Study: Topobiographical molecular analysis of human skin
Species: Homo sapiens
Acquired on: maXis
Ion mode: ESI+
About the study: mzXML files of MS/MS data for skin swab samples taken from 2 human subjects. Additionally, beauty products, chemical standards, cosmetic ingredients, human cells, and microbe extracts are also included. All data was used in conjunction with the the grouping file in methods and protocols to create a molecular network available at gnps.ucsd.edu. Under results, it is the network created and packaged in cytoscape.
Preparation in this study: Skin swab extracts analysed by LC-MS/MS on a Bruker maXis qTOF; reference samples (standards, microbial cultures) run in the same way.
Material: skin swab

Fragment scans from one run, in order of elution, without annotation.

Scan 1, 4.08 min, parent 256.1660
strong (>30%): 163.075
medium (5-30%): 105.033 106.038 107.038 117.092 164.076 239.125
weak (<5%): 91.057 103.079 106.076 111.078 118.098 119.082 123.042 130.997 131.108 133.087 135.115 139.155 154.128 167.141 177.154 197.083 202.089 206.093 220.192 220.219 249.102

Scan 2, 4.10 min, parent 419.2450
strong (>30%): 213.111 227.128 231.124 245.139 401.216 402.218
medium (5-30%): 109.064 125.094 139.069 143.104 157.085 171.105 191.071 214.116 217.145 228.131 346.178 369.226 379.685 383.207 383.262 384.130 384.208 385.261 387.239 403.218 417.258 419.243

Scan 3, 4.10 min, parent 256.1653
strong (>30%): 163.075
medium (5-30%): 105.033 106.036 117.091 164.079 239.126
weak (<5%): 95.086 103.074 109.068 109.107 111.081 117.002 118.094 121.095 123.049 123.117 131.108 149.129 159.136 164.146 165.081 168.923 197.084 240.132

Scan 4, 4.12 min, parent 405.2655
strong (>30%): 217.143 245.139 387.237 388.241
medium (5-30%): 107.083 116.064 123.039 125.060 143.106 143.128 156.984 167.109 171.101 189.110 192.078 209.078 218.145 225.039 227.128 229.141 246.141 261.104 263.155 364.123 369.227 387.727 389.248 403.198

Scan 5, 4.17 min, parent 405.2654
strong (>30%): 245.140 387.237 388.239
medium (5-30%): 97.106 103.036 118.055 125.095 135.081 149.094 163.111 171.103 174.133 189.111 201.112 202.111 217.145 219.152 227.129 228.130 229.147 294.212 313.203 365.129 367.248 369.228 370.228 371.233 374.881

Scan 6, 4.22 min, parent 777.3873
strong (>30%): 117.068 144.057 145.097 152.078 155.069 192.144 195.096 221.137 233.119 245.226 259.071 268.112 274.162 279.179 314.073 324.073 372.069 425.273 431.709 471.288 485.678 489.960 498.290 530.651 534.611 595.275 651.173 734.398

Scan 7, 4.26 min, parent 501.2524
strong (>30%): 105.071 110.071 113.061 117.096 121.101 133.086 147.082 167.103 168.136 209.078 233.121 239.075 239.128 261.108 261.146 262.046 284.268 299.143 309.198 314.161 329.125 390.138 396.134 400.256 407.171 417.262 430.656 499.159

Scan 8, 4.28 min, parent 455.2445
strong (>30%): 95.083 151.082 151.114 181.155 183.103 186.107 189.098 199.149 211.094 219.205 277.148 301.065 301.220 303.103 309.216 394.209 396.154 401.176 441.200 453.186 453.237

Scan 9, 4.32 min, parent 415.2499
strong (>30%): 125.095 189.109 227.128 397.219 413.276
medium (5-30%): 95.087 97.067 126.101 137.061 143.107 153.094 155.111 171.101 184.078 204.126 209.110 229.134 231.183 235.131 239.125 281.909 288.193 307.209 363.261 379.238 397.265 398.231 401.172

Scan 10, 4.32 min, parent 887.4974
strong (>30%): 455.224
medium (5-30%): 93.072 107.051 111.081 123.078 143.101 145.098 205.096 213.087 240.156 285.130 286.956 319.182 402.232 415.231 451.277 453.275 456.226 487.059 510.251 701.004 762.956 810.972
weak (<5%): 95.083 105.071 115.051 251.152 315.085

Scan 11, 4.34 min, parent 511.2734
strong (>30%): 99.044 107.088 133.089 137.057 151.072 167.141 177.116 189.113 201.061 221.226 224.137 229.105 233.076 251.164 259.741 263.151 267.101 274.976 299.236 314.810 325.195 393.216 447.205 459.274 461.316 475.220 478.276 479.304

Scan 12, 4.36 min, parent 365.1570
strong (>30%): 109.066 137.134 145.125 149.138 163.152 167.068 192.089 238.065 296.710 318.204 349.058 363.185 363.325

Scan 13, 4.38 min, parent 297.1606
strong (>30%): 107.049 257.247 275.258
medium (5-30%): 95.085 97.097 107.086 111.971 123.079 123.115 125.134 139.115 143.085 145.104 147.123 167.140 178.997 180.081 185.154 189.089 201.185 226.180 239.238 240.238 241.163 258.251 276.227 276.262 278.140

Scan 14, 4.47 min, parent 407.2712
strong (>30%): 101.056 107.972 121.038 121.099 137.024 139.049 155.111 167.101 168.071 217.144 223.066 229.108 229.140 249.102 249.139 267.163 304.150 343.895 355.232 371.231 372.257 386.202 386.260 404.254 405.160
medium (5-30%): 111.042 245.132 389.238

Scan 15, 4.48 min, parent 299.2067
strong (>30%): 239.238 257.246 266.248 275.259
medium (5-30%): 93.059 95.085 103.079 117.090 121.066 135.120 136.004 137.132 139.115 165.169 167.117 177.132 180.145 206.188 209.159 221.227 236.227 240.236 258.252 261.185 265.197 284.261 297.214 297.316

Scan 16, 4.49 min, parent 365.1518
strong (>30%): 115.051 125.092 165.092 241.136 297.100 301.213 303.280 323.176 333.163 333.203 363.219

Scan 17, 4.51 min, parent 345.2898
strong (>30%): 163.075 226.217
medium (5-30%): 105.033 143.105 159.074 164.076 207.136 227.219 228.222 310.209
weak (<5%): 99.942 120.064 156.143 163.111 165.074 165.131 169.123 185.118 205.190 207.099 233.188 235.218 267.894 287.195 289.139 291.164 291.246 301.286

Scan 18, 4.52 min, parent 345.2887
strong (>30%): 226.217
medium (5-30%): 105.034 163.077 227.219 329.226
weak (<5%): 111.045 113.099 115.038 137.101 157.061 163.106 165.080 183.095 203.156 207.076 226.150 228.224 231.171 265.255 274.231 282.170 287.151 291.197 293.230 297.155 299.275 311.227 330.248

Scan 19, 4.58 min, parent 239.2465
strong (>30%): 95.092 109.102 140.910 144.112 163.079 185.051 191.040 221.111 225.033

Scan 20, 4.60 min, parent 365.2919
strong (>30%): 126.053 262.215 307.272
medium (5-30%): 117.094 128.051 139.075 149.023 157.126 161.131 177.097 193.160 211.116 215.146 242.153 249.105 261.191 263.213 264.223 267.234 275.197 285.277 317.132 320.216 322.297 345.228 363.138 363.183 363.255

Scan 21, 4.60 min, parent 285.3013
strong (>30%): 240.232 247.243
medium (5-30%): 91.054 105.081 115.072 119.086 121.099 135.117 139.113 140.076 158.988 161.061 171.135 187.172 189.820 195.179 221.152 247.216 263.936 283.123

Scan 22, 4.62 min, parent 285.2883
strong (>30%): 285.285
medium (5-30%): 109.103 113.059 127.074 130.077 131.072 153.120 172.098 173.159 181.166 191.183 194.111 197.151 201.182 202.190 223.212 225.105 240.070 240.234 241.233 247.223 268.194

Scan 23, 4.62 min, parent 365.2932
strong (>30%): 105.032 123.079 136.931 158.102 177.129 180.060 182.082 217.932 243.097 249.154 262.204 265.187 275.085 291.283 305.240 308.286 321.274 347.232 363.173

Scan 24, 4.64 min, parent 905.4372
strong (>30%): 95.049 108.051 109.064 141.092 143.083 164.118 165.083 184.049 190.132 208.082 224.107 255.131 261.223 309.209 324.195 329.082 340.215 347.103 473.196 495.273 618.703 621.355 701.605 704.219 708.081 789.650 901.435 902.464

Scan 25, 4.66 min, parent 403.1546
strong (>30%): 165.050 183.029 211.023 227.029 231.070 259.058 301.069 313.069 330.074 373.096
medium (5-30%): 91.052 115.053 122.037 139.005 140.008 148.053 149.126 186.018 187.052 201.111 224.044 242.088 256.117 272.076 277.087 357.055 401.205 401.234

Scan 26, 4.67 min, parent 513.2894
strong (>30%): 107.087 110.065 112.078 133.105 160.989 167.104 194.940 205.161 209.121 215.179 227.164 240.251 255.945 257.254 261.226 278.142 313.144 317.245 335.737 373.232 427.243 457.799 461.327 466.179 479.304 482.289 490.669 494.242

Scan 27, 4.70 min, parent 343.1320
strong (>30%): 105.035 153.017 163.076 195.037 240.229 241.227 267.058 281.075 294.045 295.079 300.086 328.096
medium (5-30%): 91.058 106.033 122.038 173.093 178.080 178.994 191.115 195.112 199.020 201.047 221.149 224.050 264.068 285.074 301.134 323.219

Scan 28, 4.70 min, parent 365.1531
strong (>30%): 122.033 145.092 149.124 165.166 192.122 201.171 220.172 237.075 252.177 267.267 273.143 281.936 285.276 290.188 323.133 324.077 350.203 361.261 363.176 363.261

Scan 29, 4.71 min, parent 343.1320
strong (>30%): 105.032 163.075 240.231 285.074
medium (5-30%): 104.944 117.017 135.047 153.018 165.087 178.997 189.097 195.032 209.121 209.156 214.062 225.054 256.072 257.079 263.072 269.103 291.197 300.289 313.073 314.147 323.051 328.085 341.198 341.264

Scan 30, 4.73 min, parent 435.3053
strong (>30%): 107.086 121.037 131.083 139.051 185.116 195.137 202.049 210.158 225.078 233.152 288.109 291.191 299.078 310.150 331.988 345.180 397.172 417.275 433.261
medium (5-30%): 93.049
